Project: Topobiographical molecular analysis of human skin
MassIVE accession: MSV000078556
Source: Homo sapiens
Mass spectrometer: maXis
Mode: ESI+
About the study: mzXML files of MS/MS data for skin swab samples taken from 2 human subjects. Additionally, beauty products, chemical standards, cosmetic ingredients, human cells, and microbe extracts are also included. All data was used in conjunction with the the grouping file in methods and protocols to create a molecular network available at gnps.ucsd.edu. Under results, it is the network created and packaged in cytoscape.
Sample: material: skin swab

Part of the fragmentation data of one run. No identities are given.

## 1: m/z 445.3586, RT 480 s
109.030 ... 14; 111.080 ... 14; 123.078 ... 13; 128.061 ... 20; 145.102 ... 14; 173.130 ... 21; 185.135 ... 13; 191.184 ... 13; 205.157 ... 17; 211.143 ... 19; 227.177 ... 19; 233.151 ... 21; 243.927 ... 16; 259.164 ... 15; 263.210 ... 15; 269.178 ... 14; 273.186 ... 29; 275.275 ... 24; 284.249 ... 14; 285.222 ... 14; 287.199 ... 22; 287.265 ... 20; 299.241 ... 17; 315.234 ... 20; 329.243 ... 22; 359.300 ... 13; 391.330 ... 21; 407.366 ... 14; 410.353 ... 21; 413.340 ... 29; 417.332 ... 16; 425.308 ... 14; 427.359 ... 100; 428.357 ... 60; 429.375 ... 19; 443.341 ... 16

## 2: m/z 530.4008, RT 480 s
113.057 ... 83; 141.113 ... 80; 143.013 ... 63; 148.120 ... 73; 171.098 ... 70; 190.064 ... 80; 190.165 ... 73; 202.098 ... 97; 216.196 ... 70; 219.098 ... 70; 253.252 ... 63; 271.156 ... 73; 273.190 ... 73; 275.059 ... 67; 297.246 ... 70; 336.267 ... 67; 338.268 ... 70; 344.273 ... 70; 347.164 ... 77; 355.171 ... 63; 366.150 ... 63; 473.361 ... 63; 475.380 ... 97; 483.428 ... 77; 497.389 ... 100; 507.510 ... 63; 511.396 ... 67; 512.428 ... 50; 514.395 ... 63; 528.465 ... 70

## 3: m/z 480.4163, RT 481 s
95.085 ... 3; 98.061 ... 4; 105.035 ... 3; 105.070 ... 3; 133.086 ... 13; 141.163 ... 5; 143.106 ... 3; 155.178 ... 3; 167.173 ... 3; 177.092 ... 27; 223.131 ... 5; 225.255 ... 3; 239.146 ... 32; 240.154 ... 5; 241.153 ... 3; 269.278 ... 4; 273.193 ... 3; 284.172 ... 3; 289.177 ... 3; 290.247 ... 3; 313.309 ... 5; 314.311 ... 4; 318.218 ... 3; 326.284 ... 3; 341.265 ... 5; 348.083 ... 3; 357.335 ... 6; 377.382 ... 3; 419.363 ... 4; 435.379 ... 3; 439.109 ... 3; 444.360 ... 3; 463.398 ... 100; 464.115 ... 3; 464.400 ... 24; 465.397 ... 7

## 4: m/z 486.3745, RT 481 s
109.103 ... 30; 121.101 ... 24; 135.120 ... 24; 173.130 ... 32; 193.124 ... 39; 203.176 ... 32; 213.971 ... 24; 242.197 ... 24; 247.211 ... 28; 342.251 ... 27; 427.360 ... 56; 449.330 ... 22; 450.274 ... 30; 451.368 ... 20; 453.355 ... 66; 454.369 ... 29; 466.392 ... 29; 470.329 ... 24; 470.382 ... 32; 483.342 ... 16; 484.393 ... 100

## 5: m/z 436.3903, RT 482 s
105.070 ... 4; 117.090 ... 3; 121.093 ... 3; 127.146 ... 3; 133.086 ... 18; 135.099 ... 5; 169.191 ... 3; 170.200 ... 3; 177.111 ... 13; 177.164 ... 4; 178.115 ... 3; 195.122 ... 35; 196.126 ... 3; 205.196 ... 3; 207.180 ... 3; 217.197 ... 3; 220.101 ... 3; 223.028 ... 3; 226.255 ... 3; 245.233 ... 3; 269.300 ... 3; 281.270 ... 3; 285.275 ... 3; 286.284 ... 3; 307.308 ... 3; 313.304 ... 6; 339.802 ... 3; 355.189 ... 3; 372.193 ... 3; 375.348 ... 3; 401.348 ... 4; 404.254 ... 3; 419.371 ... 100; 420.312 ... 3; 420.370 ... 26; 421.377 ... 7

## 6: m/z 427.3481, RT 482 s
95.082 ... 29; 97.063 ... 26; 105.070 ... 29; 109.100 ... 69; 121.101 ... 51; 133.101 ... 18; 135.116 ... 33; 147.116 ... 24; 149.131 ... 27; 149.153 ... 18; 151.148 ... 20; 163.144 ... 31; 189.160 ... 37; 191.175 ... 25; 205.193 ... 100; 206.198 ... 23; 217.194 ... 48; 219.207 ... 43; 223.170 ... 24; 231.210 ... 38; 242.204 ... 18; 245.224 ... 30; 253.246 ... 24; 273.255 ... 20; 303.231 ... 29; 331.259 ... 55; 331.309 ... 18; 332.262 ... 18; 343.267 ... 20; 357.270 ... 22; 361.304 ... 23; 385.225 ... 41; 386.240 ... 26; 409.351 ... 25; 425.287 ... 33; 425.342 ... 21

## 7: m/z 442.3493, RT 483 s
95.081 ... 9; 106.047 ... 9; 107.081 ... 9; 109.099 ... 9; 111.041 ... 10; 116.059 ... 12; 132.096 ... 11; 145.104 ... 9; 150.131 ... 9; 151.107 ... 9; 159.119 ... 9; 161.116 ... 9; 175.140 ... 9; 182.104 ... 10; 189.127 ... 9; 201.126 ... 11; 211.145 ... 18; 211.243 ... 9; 215.174 ... 9; 221.159 ... 9; 235.078 ... 9; 241.162 ... 10; 245.186 ... 11; 271.208 ... 10; 293.225 ... 9; 323.263 ... 9; 371.231 ... 9; 387.303 ... 16; 406.376 ... 9; 409.313 ... 9; 417.289 ... 10; 423.328 ... 12; 425.337 ... 17; 426.340 ... 15; 427.360 ... 16; 442.355 ... 100

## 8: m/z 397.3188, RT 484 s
95.046 ... 20; 97.100 ... 20; 105.070 ... 20; 109.101 ... 21; 125.132 ... 23; 131.082 ... 45; 133.098 ... 39; 145.099 ... 39; 146.104 ... 18; 147.103 ... 18; 153.130 ... 24; 158.961 ... 18; 159.119 ... 19; 161.126 ... 21; 173.130 ... 19; 175.014 ... 19; 199.152 ... 22; 215.136 ... 19; 233.147 ... 19; 253.252 ... 20; 256.220 ... 19; 259.236 ... 19; 280.947 ... 19; 297.229 ... 26; 299.159 ... 21; 331.173 ... 30; 333.815 ... 22; 335.826 ... 20; 337.099 ... 22; 349.176 ... 21; 357.986 ... 21; 377.321 ... 23; 381.340 ... 30; 394.351 ... 31; 395.244 ... 22; 395.367 ... 100

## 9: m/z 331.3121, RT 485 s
105.031 ... 24; 106.037 ... 7; 110.106 ... 7; 139.101 ... 9; 149.059 ... 100; 150.059 ... 8; 151.058 ... 6; 151.100 ... 7; 153.122 ... 6; 163.149 ... 8; 168.146 ... 7; 191.104 ... 7; 229.193 ... 7; 239.187 ... 8; 271.245 ... 15; 305.293 ... 8; 329.279 ... 7

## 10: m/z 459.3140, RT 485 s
92.058 ... 64; 105.068 ... 64; 117.068 ... 56; 121.066 ... 59; 133.096 ... 59; 141.089 ... 59; 141.108 ... 51; 153.105 ... 69; 160.988 ... 64; 177.119 ... 51; 185.116 ... 49; 205.198 ... 46; 208.085 ... 62; 219.209 ... 51; 231.211 ... 67; 257.221 ... 82; 261.144 ... 49; 326.297 ... 38; 333.121 ... 59; 379.346 ... 54; 397.350 ... 44; 415.349 ... 41; 415.381 ... 56; 416.370 ... 33; 417.058 ... 56; 423.356 ... 44; 427.343 ... 38; 427.381 ... 54; 429.265 ... 90; 430.280 ... 49; 441.382 ... 85; 443.351 ... 100; 457.350 ... 38

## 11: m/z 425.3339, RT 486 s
91.059 ... 11; 95.087 ... 8; 105.071 ... 14; 108.086 ... 9; 109.099 ... 8; 143.088 ... 10; 149.139 ... 11; 171.075 ... 9; 173.091 ... 9; 183.120 ... 14; 187.109 ... 9; 188.150 ... 9; 191.184 ... 11; 196.083 ... 8; 203.180 ... 15; 211.142 ... 9; 215.148 ... 10; 217.193 ... 9; 226.163 ... 9; 233.128 ... 9; 239.187 ... 9; 253.202 ... 8; 262.150 ... 9; 285.216 ... 14; 303.275 ... 10; 323.231 ... 9; 353.326 ... 8; 387.318 ... 8; 405.759 ... 8; 407.334 ... 11; 409.343 ... 8; 410.357 ... 9; 423.197 ... 26; 423.316 ... 8; 423.362 ... 21; 425.338 ... 100

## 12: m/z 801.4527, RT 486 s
129.049 ... 5; 151.072 ... 5; 159.079 ... 6; 182.101 ... 5; 185.102 ... 5; 219.123 ... 5; 220.934 ... 5; 283.150 ... 6; 290.179 ... 5; 295.237 ... 5; 299.196 ... 5; 307.193 ... 5; 338.098 ... 6; 365.135 ... 40; 366.138 ... 21; 385.224 ... 5; 404.329 ... 5; 419.192 ... 5; 427.258 ... 5; 437.335 ... 10; 439.346 ... 10; 459.320 ... 100; 460.325 ... 27; 460.390 ... 5; 461.324 ... 25; 477.338 ... 6; 537.308 ... 5; 571.909 ... 6; 604.523 ... 10; 605.539 ... 5; 619.434 ... 5; 624.507 ... 5; 783.501 ... 5; 797.498 ... 5; 797.548 ... 6; 798.558 ... 5

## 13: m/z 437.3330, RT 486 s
95.084 ... 2; 100.085 ... 2; 107.087 ... 2; 119.084 ... 2; 121.101 ... 2; 128.069 ... 2; 129.065 ... 2; 135.125 ... 2; 145.101 ... 3; 158.106 ... 2; 161.142 ... 2; 177.121 ... 2; 183.117 ... 2; 185.131 ... 2; 186.133 ... 2; 187.145 ... 3; 198.102 ... 2; 198.138 ... 3; 199.145 ... 2; 205.167 ... 2; 206.108 ... 2; 210.138 ... 2; 211.149 ... 2; 215.141 ... 2; 240.153 ... 2; 250.163 ... 2; 253.203 ... 2; 281.190 ... 2; 303.202 ... 2; 365.332 ... 2; 417.769 ... 2; 419.325 ... 2; 420.336 ... 2; 435.046 ... 2; 435.189 ... 2; 437.340 ... 100

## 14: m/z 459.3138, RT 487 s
107.090 ... 43; 109.065 ... 43; 115.078 ... 44; 125.060 ... 39; 134.103 ... 33; 141.092 ... 46; 147.082 ... 41; 149.092 ... 39; 163.147 ... 34; 171.046 ... 33; 177.127 ... 38; 193.129 ... 49; 199.147 ... 38; 205.196 ... 41; 209.196 ... 39; 217.083 ... 33; 224.149 ... 43; 231.199 ... 41; 233.192 ... 38; 305.220 ... 41; 323.217 ... 34; 399.360 ... 48; 402.326 ... 36; 408.382 ... 38; 409.343 ... 100; 414.330 ... 34; 423.349 ... 34; 427.352 ... 77; 429.274 ... 48; 439.355 ... 59; 443.348 ... 48; 444.356 ... 38; 445.368 ... 34; 457.330 ... 46; 457.393 ... 49; 457.755 ... 34

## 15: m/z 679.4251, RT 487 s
97.063 ... 5; 125.094 ... 5; 139.115 ... 6; 141.118 ... 7; 158.087 ... 5; 195.057 ... 5; 199.132 ... 5; 200.138 ... 6; 204.160 ... 6; 219.170 ... 7; 249.153 ... 5; 261.100 ... 4; 295.104 ... 6; 334.199 ... 6; 337.102 ... 49; 338.110 ... 12; 352.254 ... 5; 365.135 ... 100; 366.136 ... 24; 368.154 ... 5; 369.796 ... 7; 377.258 ... 5; 383.196 ... 4; 393.328 ... 6; 402.214 ... 7; 402.250 ... 6; 471.369 ... 5; 482.383 ... 5; 485.401 ... 6; 498.302 ... 5; 522.361 ... 5; 533.388 ... 5; 633.267 ... 5; 646.539 ... 5; 663.452 ... 5; 676.421 ... 4

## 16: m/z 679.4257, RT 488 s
97.100 ... 9; 105.070 ... 11; 119.084 ... 9; 137.838 ... 8; 147.118 ... 9; 156.099 ... 7; 175.137 ... 9; 199.134 ... 7; 215.118 ... 9; 223.168 ... 11; 227.123 ... 10; 239.153 ... 9; 337.103 ... 59; 338.109 ... 15; 345.203 ... 7; 365.135 ... 100; 366.138 ... 53; 367.141 ... 6; 401.213 ... 5; 402.221 ... 6; 410.276 ... 10; 424.013 ... 7; 435.330 ... 7; 438.397 ... 7; 470.353 ... 7; 591.908 ... 9; 607.306 ... 8; 616.948 ... 8; 640.429 ... 5; 675.461 ... 7; 676.475 ... 11; 676.989 ... 9; 677.356 ... 7; 677.428 ... 15; 677.486 ... 13

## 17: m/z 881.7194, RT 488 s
137.131 ... 3; 177.165 ... 2; 191.177 ... 2; 217.156 ... 3; 227.195 ... 2; 233.192 ... 8; 235.171 ... 4; 261.223 ... 4; 269.231 ... 3; 287.236 ... 6; 424.361 ... 2; 441.372 ... 100; 442.374 ... 35; 443.378 ... 11

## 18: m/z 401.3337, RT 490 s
105.068 ... 5; 107.047 ... 3; 111.074 ... 3; 115.057 ... 3; 117.070 ... 3; 124.121 ... 3; 131.085 ... 3; 133.099 ... 6; 149.129 ... 4; 155.087 ... 4; 159.113 ... 4; 163.146 ... 3; 163.904 ... 3; 165.126 ... 4; 189.166 ... 3; 193.190 ... 3; 201.169 ... 3; 205.187 ... 3; 229.190 ... 3; 241.192 ... 3; 254.145 ... 3; 258.740 ... 4; 291.263 ... 5; 299.172 ... 4; 302.288 ... 3; 341.321 ... 3; 353.329 ... 3; 365.322 ... 4; 366.330 ... 3; 381.348 ... 5; 382.349 ... 4; 383.336 ... 3; 384.337 ... 3; 399.306 ... 6; 399.362 ... 16; 401.339 ... 100

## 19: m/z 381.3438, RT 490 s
91.055 ... 8; 94.074 ... 7; 98.980 ... 6; 105.069 ... 16; 109.101 ... 6; 117.066 ... 6; 125.138 ... 7; 128.061 ... 8; 130.072 ... 6; 131.084 ... 6; 133.101 ... 6; 137.135 ... 8; 145.100 ... 29; 147.115 ... 12; 148.123 ... 6; 149.023 ... 8; 151.144 ... 12; 155.064 ... 8; 157.094 ... 6; 160.116 ... 6; 173.132 ... 19; 187.144 ... 12; 191.184 ... 6; 193.194 ... 7; 201.162 ... 6; 221.224 ... 7; 228.185 ... 7; 231.205 ... 6; 233.230 ... 7; 234.232 ... 8; 250.089 ... 7; 261.256 ... 15; 283.237 ... 7; 339.322 ... 6; 361.323 ... 6; 381.349 ... 100

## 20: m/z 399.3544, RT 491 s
93.068 ... 10; 105.070 ... 26; 116.066 ... 10; 118.070 ... 9; 119.086 ... 14; 122.108 ... 18; 125.132 ... 10; 129.067 ... 10; 131.085 ... 12; 133.100 ... 17; 135.116 ... 9; 137.134 ... 12; 141.087 ... 11; 145.102 ... 15; 146.102 ... 11; 150.997 ... 10; 159.117 ... 27; 160.118 ... 9; 173.131 ... 15; 191.140 ... 16; 199.147 ... 20; 200.149 ... 11; 202.161 ... 9; 225.156 ... 10; 231.172 ... 9; 233.226 ... 10; 255.212 ... 16; 285.256 ... 14; 299.268 ... 9; 327.200 ... 9; 329.282 ... 10; 357.742 ... 10; 381.350 ... 100; 382.357 ... 23; 383.286 ... 10; 397.347 ... 20

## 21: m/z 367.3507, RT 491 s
135.117 ... 2; 149.129 ... 3; 151.148 ... 3; 163.149 ... 5; 165.167 ... 3; 167.146 ... 5; 177.162 ... 5; 208.088 ... 3; 226.902 ... 3; 243.098 ... 2; 261.250 ... 3; 264.076 ... 3; 292.908 ... 3; 316.196 ... 3; 325.196 ... 3; 341.942 ... 3; 349.345 ... 9; 365.134 ... 100; 365.416 ... 3

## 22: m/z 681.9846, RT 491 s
133.086 ... 11; 141.106 ... 7; 149.097 ... 7; 201.160 ... 6; 255.205 ... 6; 271.100 ... 6; 277.184 ... 5; 315.175 ... 6; 337.105 ... 43; 338.106 ... 22; 353.307 ... 6; 361.236 ... 6; 365.133 ... 100; 366.140 ... 23; 367.140 ... 13; 377.210 ... 6; 383.215 ... 8; 383.372 ... 6; 384.327 ... 5; 386.247 ... 5; 390.718 ... 6; 436.222 ... 6; 444.081 ... 5; 455.240 ... 5; 485.449 ... 6; 531.413 ... 6; 531.892 ... 6; 541.361 ... 6; 553.203 ... 6; 663.445 ... 8; 665.476 ... 6; 672.974 ... 12; 679.437 ... 8; 679.479 ... 14; 680.435 ... 9; 680.465 ... 6

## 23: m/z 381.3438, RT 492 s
91.051 ... 2; 95.083 ... 4; 97.099 ... 3; 105.068 ... 5; 107.085 ... 2; 109.100 ... 5; 111.116 ... 4; 117.071 ... 7; 119.086 ... 3; 131.084 ... 5; 133.100 ... 8; 135.114 ... 2; 145.100 ... 16; 146.104 ... 2; 147.117 ... 6; 149.129 ... 2; 157.099 ... 3; 159.116 ... 17; 161.132 ... 3; 173.132 ... 5; 187.148 ... 4; 201.160 ... 4; 213.160 ... 5; 215.178 ... 3; 227.178 ... 3; 233.225 ... 3; 241.198 ... 4; 255.210 ... 4; 261.257 ... 4; 273.255 ... 3; 275.272 ... 5; 283.247 ... 3; 285.262 ... 2; 315.301 ... 2; 353.325 ... 3; 381.349 ... 100

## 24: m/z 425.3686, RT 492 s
95.086 ... 32; 107.088 ... 22; 109.099 ... 59; 119.085 ... 36; 121.100 ... 44; 123.116 ... 33; 135.114 ... 27; 137.059 ... 20; 137.132 ... 48; 147.115 ... 27; 156.091 ... 21; 157.021 ... 20; 161.127 ... 26; 188.155 ... 23; 189.157 ... 29; 191.178 ... 57; 201.159 ... 23; 205.192 ... 58; 206.196 ... 28; 208.188 ... 23; 215.176 ... 32; 217.193 ... 100; 218.200 ... 37; 243.210 ... 41; 245.224 ... 62; 246.229 ... 23; 255.204 ... 21; 341.200 ... 33; 342.196 ... 22; 359.210 ... 37; 377.216 ... 56; 385.283 ... 43; 395.225 ... 35; 407.364 ... 77; 408.367 ... 57; 423.320 ... 30

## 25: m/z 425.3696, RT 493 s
95.082 ... 39; 105.068 ... 21; 109.100 ... 22; 119.085 ... 22; 121.102 ... 23; 123.117 ... 20; 133.099 ... 26; 135.115 ... 31; 137.128 ... 21; 145.100 ... 25; 147.115 ... 27; 163.146 ... 22; 175.147 ... 24; 177.162 ... 22; 187.149 ... 24; 189.161 ... 38; 191.178 ... 51; 203.179 ... 22; 205.194 ... 90; 207.172 ... 49; 217.194 ... 57; 231.209 ... 28; 245.226 ... 96; 246.228 ... 31; 247.205 ... 22; 259.242 ... 28; 341.198 ... 19; 359.206 ... 34; 361.205 ... 24; 377.215 ... 27; 385.286 ... 24; 395.228 ... 44; 397.220 ... 22; 407.366 ... 100; 408.368 ... 49; 423.353 ... 20

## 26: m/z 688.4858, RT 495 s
91.057 ... 5; 95.082 ... 5; 97.102 ... 5; 107.084 ... 8; 111.087 ... 5; 113.851 ... 5; 125.095 ... 38; 161.076 ... 5; 171.101 ... 11; 189.110 ... 8; 227.127 ... 55; 228.131 ... 18; 240.240 ... 5; 259.159 ... 5; 269.136 ... 5; 313.267 ... 6; 315.274 ... 5; 323.233 ... 6; 340.293 ... 5; 387.107 ... 5; 397.220 ... 65; 398.222 ... 14; 415.232 ... 100; 416.236 ... 22; 418.262 ... 5; 483.366 ... 63; 484.365 ... 21; 485.361 ... 6; 485.390 ... 6; 603.253 ... 5; 653.460 ... 57; 654.467 ... 33; 655.462 ... 9; 671.473 ... 12; 685.426 ... 6; 688.494 ... 14

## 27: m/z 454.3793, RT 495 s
105.070 ... 32; 109.105 ... 33; 110.056 ... 32; 113.061 ... 33; 137.092 ... 27; 141.113 ... 37; 155.109 ... 49; 163.078 ... 28; 188.109 ... 27; 191.005 ... 39; 193.196 ... 27; 210.156 ... 35; 214.143 ... 32; 217.167 ... 29; 227.138 ... 31; 245.230 ... 28; 247.239 ... 28; 261.182 ... 28; 282.271 ... 53; 290.297 ... 33; 295.240 ... 27; 297.174 ... 31; 300.291 ... 49; 360.360 ... 28; 363.238 ... 35; 381.992 ... 29; 407.414 ... 29; 413.064 ... 36; 413.183 ... 40; 418.372 ... 37; 434.355 ... 60; 435.363 ... 36; 436.374 ... 100; 437.386 ... 55; 438.280 ... 31; 439.359 ... 32

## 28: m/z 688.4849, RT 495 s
97.100 ... 9; 107.084 ... 11; 125.095 ... 11; 133.060 ... 6; 135.078 ... 7; 163.116 ... 6; 169.151 ... 6; 173.120 ... 6; 227.127 ... 67; 228.128 ... 11; 229.199 ... 6; 233.077 ... 7; 245.143 ... 7; 269.170 ... 6; 275.236 ... 6; 284.141 ... 6; 312.203 ... 6; 397.219 ... 61; 398.224 ... 21; 399.230 ... 8; 415.230 ... 100; 416.231 ... 43; 417.238 ... 12; 441.370 ... 7; 483.366 ... 78; 484.368 ... 22; 497.380 ... 6; 653.461 ... 72; 654.467 ... 49; 655.469 ... 14; 656.488 ... 6; 665.846 ... 7; 671.465 ... 8; 672.478 ... 12; 684.526 ... 6; 685.496 ... 12

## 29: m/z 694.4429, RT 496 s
93.072 ... 52; 95.087 ... 52; 100.083 ... 45; 111.118 ... 62; 125.096 ... 48; 151.109 ... 55; 177.084 ... 45; 190.906 ... 69; 199.107 ... 45; 202.165 ... 45; 211.093 ... 52; 227.202 ... 40; 228.131 ... 57; 235.148 ... 48; 245.136 ... 60; 267.157 ... 45; 337.106 ... 64; 379.153 ... 45; 383.337 ... 50; 398.220 ... 45; 413.189 ... 55; 456.369 ... 48; 471.345 ... 50; 489.035 ... 45; 505.359 ... 43; 509.376 ... 38; 533.379 ... 52; 556.866 ... 48; 643.500 ... 33; 661.485 ... 33; 679.503 ... 76; 688.976 ... 48; 691.432 ... 90; 691.518 ... 100; 692.432 ... 52; 692.487 ... 43

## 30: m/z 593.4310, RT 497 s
102.072 ... 7; 124.080 ... 5; 125.094 ... 6; 133.088 ... 10; 166.083 ... 8; 173.120 ... 6; 188.126 ... 6; 201.157 ... 7; 211.096 ... 6; 222.147 ... 5; 239.196 ... 6; 281.127 ... 7; 281.177 ... 5; 299.113 ... 6; 318.203 ... 6; 327.207 ... 6; 338.264 ... 6; 339.230 ... 7; 341.339 ... 5; 377.213 ... 6; 401.266 ... 7; 415.253 ... 7; 436.771 ... 7; 449.319 ... 8; 475.370 ... 6; 491.372 ... 7; 525.279 ... 7; 576.512 ... 6; 584.920 ... 27; 585.386 ... 6; 585.434 ... 29; 585.946 ... 10; 590.554 ... 6; 591.013 ... 6; 591.419 ... 20; 593.439 ... 100

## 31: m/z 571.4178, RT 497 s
95.048 ... 7; 102.067 ... 7; 133.087 ... 9; 157.084 ... 7; 177.110 ... 12; 177.160 ... 7; 233.143 ... 7; 251.124 ... 8; 258.215 ... 7; 289.157 ... 8; 320.253 ... 7; 337.108 ... 11; 352.213 ... 8; 371.289 ... 7; 470.320 ... 7; 476.684 ... 8; 523.380 ... 9; 538.474 ... 7; 539.498 ... 7; 539.998 ... 9; 540.490 ... 8; 548.504 ... 16; 551.007 ... 15; 551.448 ... 7; 562.284 ... 7; 562.917 ... 20; 563.053 ... 7; 563.418 ... 21; 563.905 ... 16; 566.942 ... 8; 569.402 ... 7; 569.451 ... 13; 571.425 ... 100

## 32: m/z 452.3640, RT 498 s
93.072 ... 6; 95.088 ... 5; 106.063 ... 4; 109.099 ... 8; 110.058 ... 5; 110.100 ... 5; 119.086 ... 5; 121.062 ... 5; 131.082 ... 5; 135.102 ... 4; 140.069 ... 5; 143.068 ... 9; 151.094 ... 5; 155.012 ... 5; 175.012 ... 5; 178.158 ... 5; 179.109 ... 5; 179.178 ... 5; 195.128 ... 5; 196.132 ... 19; 217.156 ... 5; 225.129 ... 5; 229.160 ... 5; 404.345 ... 11; 405.349 ... 5; 415.357 ... 14; 416.365 ... 12; 417.362 ... 7; 433.403 ... 5; 434.281 ... 5; 434.361 ... 100; 435.365 ... 42; 449.329 ... 12; 450.257 ... 5; 450.320 ... 9; 450.767 ... 6

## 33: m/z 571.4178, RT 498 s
102.066 ... 18; 113.061 ... 21; 117.090 ... 18; 119.082 ... 18; 125.096 ... 19; 133.086 ... 51; 143.014 ... 18; 157.019 ... 18; 166.088 ... 20; 175.108 ... 18; 179.115 ... 21; 183.095 ... 18; 239.147 ... 18; 249.162 ... 18; 277.217 ... 18; 285.215 ... 18; 312.287 ... 19; 317.169 ... 27; 319.307 ... 18; 334.061 ... 18; 371.272 ... 23; 413.375 ... 22; 421.225 ... 20; 452.276 ... 18; 524.240 ... 24; 539.383 ... 19; 540.489 ... 23; 550.000 ... 19; 559.591 ... 22; 562.914 ... 100; 563.410 ... 32; 563.915 ... 23; 565.402 ... 39; 565.896 ... 32; 568.437 ... 38; 569.437 ... 32

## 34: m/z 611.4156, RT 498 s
100.045 ... 65; 107.088 ... 55; 123.119 ... 50; 137.127 ... 60; 144.038 ... 57; 159.086 ... 57; 161.134 ... 50; 163.075 ... 50; 187.148 ... 50; 189.111 ... 52; 191.142 ... 52; 201.169 ... 50; 207.103 ... 62; 221.153 ... 50; 222.195 ... 57; 267.125 ... 50; 269.228 ... 57; 273.150 ... 50; 300.268 ... 52; 303.995 ... 60; 305.259 ... 57; 309.262 ... 55; 311.287 ... 52; 318.196 ... 52; 323.134 ... 50; 327.214 ... 65; 328.258 ... 50; 335.211 ... 55; 344.266 ... 65; 384.397 ... 65; 439.352 ... 52; 474.274 ... 65; 591.376 ... 55; 592.295 ... 52; 596.527 ... 100; 609.417 ... 68

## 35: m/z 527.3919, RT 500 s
121.103 ... 10; 124.077 ... 12; 125.100 ... 10; 133.086 ... 18; 138.090 ... 10; 141.111 ... 10; 151.109 ... 10; 156.101 ... 9; 173.114 ... 9; 188.101 ... 20; 201.155 ... 10; 209.115 ... 11; 210.112 ... 11; 227.128 ... 15; 245.068 ... 10; 245.137 ... 24; 314.233 ... 11; 341.297 ... 11; 355.793 ... 11; 399.808 ... 12; 493.393 ... 14; 494.427 ... 10; 507.422 ... 10; 511.400 ... 25; 518.888 ... 100; 519.389 ... 47; 519.892 ... 37; 520.386 ... 17; 520.888 ... 10; 521.362 ... 32; 521.874 ... 10; 522.375 ... 11; 524.350 ... 15; 524.411 ... 13; 524.853 ... 10; 525.361 ... 17

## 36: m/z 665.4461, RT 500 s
97.102 ... 31; 109.101 ... 40; 125.096 ... 63; 133.099 ... 35; 137.129 ... 31; 143.105 ... 58; 149.131 ... 35; 177.088 ... 42; 183.098 ... 34; 199.132 ... 34; 229.084 ... 31; 239.150 ... 37; 265.020 ... 32; 271.985 ... 32; 274.265 ... 37; 291.206 ... 40; 302.216 ... 38; 309.280 ... 40; 314.287 ... 40; 321.172 ... 32; 333.299 ... 52; 337.103 ... 31; 350.190 ... 31; 365.138 ... 32; 387.228 ... 55; 388.250 ... 60; 395.235 ... 40; 442.364 ... 31; 453.354 ... 35; 506.413 ... 31; 547.434 ... 31; 585.295 ... 32; 599.418 ... 43; 603.335 ... 32; 627.468 ... 51; 663.473 ... 100

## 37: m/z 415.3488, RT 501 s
91.052 ... 49; 97.065 ... 51; 105.068 ... 51; 109.099 ... 56; 117.070 ... 51; 117.098 ... 49; 121.064 ... 60; 122.103 ... 49; 127.149 ... 47; 131.079 ... 47; 131.920 ... 51; 133.099 ... 53; 137.140 ... 56; 141.088 ... 40; 142.975 ... 47; 145.058 ... 49; 145.100 ... 56; 157.101 ... 47; 159.118 ... 60; 160.086 ... 56; 161.134 ... 56; 217.188 ... 49; 259.242 ... 47; 261.253 ... 47; 323.299 ... 47; 349.096 ... 56; 350.108 ... 47; 368.379 ... 51; 397.346 ... 100; 398.344 ... 81; 401.221 ... 47; 413.179 ... 40; 413.377 ... 98

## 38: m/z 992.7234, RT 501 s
95.087 ... 59; 126.070 ... 51; 133.085 ... 100; 210.146 ... 59; 223.091 ... 65; 277.196 ... 65; 358.170 ... 57; 389.195 ... 54; 412.741 ... 51; 416.368 ... 62; 418.732 ... 57; 448.331 ... 59; 501.325 ... 54; 502.336 ... 57; 535.392 ... 51; 558.439 ... 51; 575.810 ... 54; 651.489 ... 51; 750.526 ... 57; 875.596 ... 51; 976.727 ... 35; 989.645 ... 54

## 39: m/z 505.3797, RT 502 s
125.136 ... 18; 133.082 ... 16; 166.088 ... 15; 208.137 ... 15; 212.062 ... 15; 229.211 ... 13; 232.215 ... 20; 252.159 ... 15; 274.176 ... 15; 287.182 ... 15; 295.695 ... 13; 335.229 ... 15; 362.215 ... 18; 370.731 ... 30; 371.725 ... 15; 373.702 ... 16; 385.369 ... 15; 467.341 ... 16; 482.257 ... 14; 484.258 ... 19; 488.368 ... 14; 488.869 ... 16; 496.871 ... 100; 497.376 ... 58; 497.437 ... 15; 497.872 ... 29; 498.373 ... 14; 499.353 ... 37; 499.855 ... 61; 499.886 ... 23; 500.351 ... 13; 503.352 ... 23; 503.424 ... 22; 503.465 ... 13

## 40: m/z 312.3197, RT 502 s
91.052 ... 7; 105.033 ... 6; 117.958 ... 6; 139.148 ... 6; 147.118 ... 6; 149.059 ... 23; 153.031 ... 6; 175.019 ... 6; 181.155 ... 6; 209.191 ... 7; 210.103 ... 6; 212.169 ... 6; 215.101 ... 6; 252.238 ... 6; 269.016 ... 5; 269.228 ... 6; 271.254 ... 5; 296.694 ... 7; 309.721 ... 6; 312.323 ... 100
